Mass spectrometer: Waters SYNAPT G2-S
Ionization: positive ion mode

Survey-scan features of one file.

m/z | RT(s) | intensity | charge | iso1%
199.176 | 233 | 2.5e2 | - | -
268.911 | 233 | 2.3e2 | - | -
192.945 | 233 | 1.5e2 | - | -
140.062 | 233 | 1.1e2 | - | -
115.957 | 233 | 7.6e1 | - | -
161.007 | 233 | 3.3e2 | - | -
413.273 | 233 | 3.0e2 | - | -
176.980 | 233 | 1.8e2 | - | -
197.125 | 234 | 2.6e2 | - | -
131.945 | 234 | 9.7e1 | - | -
236.937 | 234 | 1.8e2 | - | -
383.267 | 234 | 1.4e2 | - | -
217.101 | 235 | 2.3e2 | - | -
98.964 | 235 | 2.0e2 | - | -
143.955 | 235 | 1.6e2 | - | -
170.091 | 235 | 1.4e2 | - | -
309.941 | 235 | 1.4e2 | - | -
293.111 | 235 | 2.2e2 | - | -
285.244 | 235 | 1.7e2 | - | -
145.031 | 235 | 1.2e2 | - | -
105.027 | 236 | 2.2e2 | - | -
280.872 | 236 | 1.5e2 | - | -
114.966 | 236 | 1.2e2 | - | -
126.966 | 237 | 2.6e2 | - | -
241.883 | 237 | 2.5e2 | - | -
182.132 | 237 | 1.7e2 | - | -
102.007 | 237 | 3.5e2 | - | -
284.238 | 237 | 3.1e2 | - | -
199.144 | 237 | 2.6e2 | - | -
156.957 | 237 | 1.9e2 | - | -
112.964 | 237 | 1.7e2 | - | -
279.864 | 237 | 1.2e2 | - | -
103.949 | 237 | 9.1e1 | - | -
192.157 | 238 | 3.3e2 | - | -
193.926 | 238 | 2.7e2 | - | -
97.986 | 238 | 1.6e2 | - | -
127.950 | 238 | 1.1e2 | - | -
135.986 | 238 | 1.1e2 | - | -
140.996 | 240 | 2.1e2 | - | -
233.912 | 240 | 8.7e1 | - | -
192.938 | 241 | 2.5e2 | - | -
136.915 | 241 | 2.3e2 | - | -
166.955 | 241 | 2.1e2 | - | -
141.929 | 241 | 2.0e2 | - | -
183.958 | 241 | 1.1e2 | - | -
135.037 | 241 | 7.9e1 | - | -
166.953 | 242 | 2.5e2 | - | -
172.128 | 242 | 2.1e2 | - | -
223.906 | 242 | 2.1e2 | - | -
110.002 | 242 | 2.1e2 | - | -
187.122 | 242 | 2.0e2 | - | -
152.975 | 242 | 1.4e2 | - | -
109.962 | 243 | 2.8e2 | - | -
199.178 | 243 | 2.0e2 | - | -
93.968 | 243 | 1.1e2 | - | -
414.279 | 243 | 1.1e2 | - | -
111.962 | 243 | 4.2e2 | - | -
98.964 | 243 | 2.3e2 | - | -
161.008 | 243 | 2.3e2 | - | -
219.053 | 243 | 2.0e2 | - | -
174.143 | 243 | 1.7e2 | - | -
241.883 | 243 | 1.5e2 | - | -
192.947 | 243 | 1.4e2 | - | -
240.885 | 243 | 1.3e2 | - | -
250.117 | 243 | 9.0e1 | - | -
137.958 | 244 | 4.1e2 | - | -
140.960 | 244 | 3.7e2 | - | -
131.076 | 244 | 1.7e2 | - | -
217.103 | 244 | 1.6e2 | - | -
122.053 | 244 | 1.4e2 | - | -
177.122 | 244 | 1.2e2 | - | -
157.077 | 244 | 9.3e1 | - | -
149.019 | 246 | 3.5e2 | - | -
195.908 | 246 | 2.5e2 | - | -
367.266 | 246 | 1.3e2 | - | -
92.960 | 246 | 1.2e2 | - | -
213.886 | 247 | 1.5e2 | - | -
133.059 | 247 | 1.4e2 | - | -
216.098 | 247 | 1.1e2 | - | -
162.933 | 248 | 1.5e2 | - | -
120.004 | 248 | 1.7e2 | - | -
177.943 | 249 | 2.5e2 | - | -
105.026 | 249 | 2.4e2 | - | -
200.144 | 249 | 2.3e2 | - | -
172.970 | 249 | 1.7e2 | - | -
219.933 | 249 | 1.1e2 | - | -
182.957 | 249 | 3.7e2 | - | -
138.967 | 250 | 2.0e2 | - | -
126.981 | 250 | 1.7e2 | - | -
138.982 | 250 | 1.4e2 | - | -
281.101 | 250 | 1.2e2 | - | -
250.956 | 250 | 5.9e1 | - | -
229.140 | 250 | 2.6e2 | - | -
103.950 | 250 | 1.1e2 | - | -
125.982 | 252 | 3.0e2 | - | -
192.934 | 252 | 1.7e2 | - | -
187.121 | 252 | 1.0e2 | - | -
181.104 | 253 | 2.3e2 | - | -
110.002 | 253 | 1.5e2 | - | -
176.980 | 254 | 2.0e2 | - | -
111.084 | 254 | 1.5e2 | - | -
127.950 | 254 | 1.5e2 | - | -
197.125 | 254 | 2.7e2 | - | -
131.076 | 254 | 1.1e2 | - | -
136.926 | 255 | 3.5e2 | - | -
127.974 | 255 | 1.8e2 | - | -
190.929 | 255 | 1.7e2 | - | -
116.023 | 255 | 1.2e2 | - | -
160.960 | 255 | 1.2e2 | - | -
95.967 | 256 | 2.8e2 | - | -
214.139 | 256 | 2.7e2 | - | -
143.953 | 256 | 1.5e2 | - | -
223.905 | 256 | 1.0e2 | - | -
284.294 | 257 | 3.9e2 | - | -
183.111 | 257 | 1.8e2 | - | -
131.924 | 258 | 2.7e2 | - | -
114.963 | 258 | 2.5e2 | - | -
258.886 | 258 | 1.7e2 | - | -
126.965 | 258 | 3.5e2 | - | -
181.928 | 258 | 2.2e2 | - | -
204.115 | 258 | 1.8e2 | - | -
280.871 | 258 | 1.8e2 | - | -
115.000 | 258 | 9.1e1 | - | -
200.141 | 259 | 4.7e2 | - | -
230.890 | 259 | 2.7e2 | - | -
138.966 | 259 | 2.4e2 | - | -
193.925 | 259 | 2.3e2 | - | -
93.968 | 259 | 1.7e2 | - | -
157.078 | 259 | 1.4e2 | - | -
192.945 | 259 | 2.3e2 | - | -
114.956 | 259 | 1.8e2 | - | -
91.048 | 259 | 1.2e2 | - | -
86.012 | 259 | 9.3e1 | - | -
429.251 | 260 | 2.2e2 | - | -
143.955 | 260 | 1.8e2 | - | -
130.002 | 260 | 1.7e2 | - | -
154.980 | 260 | 1.7e2 | - | -
177.943 | 260 | 1.6e2 | - | -
78.977 | 260 | 1.6e2 | - | -
140.062 | 261 | 2.0e2 | - | -
155.114 | 261 | 1.1e2 | - | -
192.142 | 262 | 2.5e2 | - | -
86.947 | 262 | 1.2e2 | - | -
112.949 | 262 | 1.5e2 | - | -
163.106 | 262 | 1.4e2 | - | -
241.882 | 262 | 1.4e2 | - | -
94.959 | 263 | 3.5e2 | - | -
246.862 | 263 | 2.5e2 | - | -
131.076 | 263 | 2.2e2 | - | -
151.917 | 263 | 1.8e2 | - | -
181.931 | 263 | 1.4e2 | - | -
111.085 | 263 | 1.4e2 | - | -
172.971 | 263 | 1.0e2 | - | -
218.152 | 263 | 7.9e1 | - | -
195.118 | 263 | 1.2e2 | - | -
135.986 | 263 | 1.0e2 | - | -
98.964 | 265 | 1.9e2 | - | -
94.956 | 265 | 1.9e2 | - | -
156.957 | 265 | 1.3e2 | - | -
97.984 | 265 | 1.1e2 | - | -
204.963 | 265 | 8.0e1 | - | -
149.092 | 266 | 2.6e2 | - | -
184.990 | 266 | 2.4e2 | - | -
199.146 | 266 | 1.9e2 | - | -
114.958 | 266 | 1.9e2 | - | -
223.905 | 266 | 1.7e2 | - | -
162.933 | 266 | 1.3e2 | - | -
142.097 | 266 | 6.9e1 | - | -
229.139 | 266 | 1.3e2 | - | -
131.997 | 267 | 1.9e2 | - | -
178.119 | 267 | 1.1e2 | - | -
177.122 | 267 | 2.1e2 | - | -
190.928 | 267 | 1.6e2 | - | -
110.002 | 267 | 1.3e2 | - | -
181.120 | 267 | 1.1e2 | - | -
179.912 | 267 | 8.6e1 | - | -
268.911 | 268 | 3.3e2 | - | -
181.104 | 268 | 1.7e2 | - | -
194.942 | 268 | 7.0e1 | - | -
174.122 | 268 | 1.5e2 | - | -
204.111 | 268 | 1.2e2 | - | -
218.867 | 268 | 1.2e2 | - | -
122.054 | 268 | 1.2e2 | - | -
284.295 | 269 | 3.0e2 | - | -
140.965 | 269 | 1.2e2 | - | -
192.937 | 269 | 1.2e2 | - | -
183.957 | 269 | 9.7e1 | - | -
174.145 | 269 | 2.3e2 | - | -
98.964 | 269 | 2.0e2 | - | -
177.126 | 269 | 1.2e2 | - | -
182.025 | 269 | 1.0e2 | - | -
413.275 | 270 | 2.8e2 | - | -
126.981 | 270 | 2.1e2 | - | -
262.860 | 270 | 1.0e2 | - | -
149.018 | 270 | 3.0e2 | - | -
181.982 | 270 | 1.5e2 | - | -
111.086 | 270 | 9.2e1 | - | -
141.978 | 271 | 2.2e2 | - | -
181.928 | 271 | 2.1e2 | - | -
144.977 | 271 | 2.0e2 | - | -
